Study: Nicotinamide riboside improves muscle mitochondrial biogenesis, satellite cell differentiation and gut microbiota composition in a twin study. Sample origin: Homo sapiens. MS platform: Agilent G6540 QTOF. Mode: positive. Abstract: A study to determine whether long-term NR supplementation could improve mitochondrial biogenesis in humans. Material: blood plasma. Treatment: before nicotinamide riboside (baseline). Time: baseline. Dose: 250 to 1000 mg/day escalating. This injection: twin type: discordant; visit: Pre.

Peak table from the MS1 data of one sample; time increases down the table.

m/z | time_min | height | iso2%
168.123 | 8.13 | 7.1e2 | -
359.903 | 8.14 | 1.2e3 | -
64.016 | 8.14 | 1.0e3 | -
385.902 | 8.14 | 8.9e2 | -
350.832 | 8.14 | 6.2e2 | -
682.749 | 8.14 | 6.0e2 | -
350.895 | 8.14 | 5.9e2 | -
282.905 | 8.15 | 1.5e3 | -
448.835 | 8.15 | 1.5e3 | -
386.863 | 8.15 | 7.0e2 | -
516.823 | 8.15 | 5.6e2 | -
489.860 | 8.15 | 4.3e2 | -
412.864 | 8.15 | 4.2e2 | -
84.959 | 8.16 | 1.5e3 | -
318.877 | 8.16 | 1.5e3 | -
344.876 | 8.16 | 1.4e3 | -
222.112 | 8.16 | 8.9e2 | -
307.914 | 8.16 | 8.0e2 | -
308.294 | 8.16 | 5.9e2 | -
552.792 | 8.16 | 5.3e2 | -
245.917 | 8.16 | 5.0e2 | -
323.931 | 8.17 | 1.0e3 | -
427.890 | 8.17 | 7.2e2 | -
184.143 | 8.17 | 5.4e2 | -
395.356 | 8.17 | 4.0e2 | -
454.849 | 8.17 | 3.9e2 | -
157.170 | 8.18 | 4.8e2 | -
312.326 | 8.18 | 3.9e2 | -
325.200 | 8.19 | 4.3e2 | -
168.015 | 8.20 | 5.9e2 | -
103.050 | 8.21 | 4.7e2 | -
316.318 | 8.21 | 4.0e2 | -
226.179 | 8.21 | 3.9e2 | -
600.468 | 8.22 | 4.8e2 | -
364.956 | 8.23 | 5.9e2 | -
413.267 | 8.23 | 4.4e2 | -
469.395 | 8.23 | 4.3e2 | -
428.337 | 8.23 | 3.8e2 | -
114.066 | 8.23 | 3.8e2 | -
218.976 | 8.24 | 8.5e2 | -
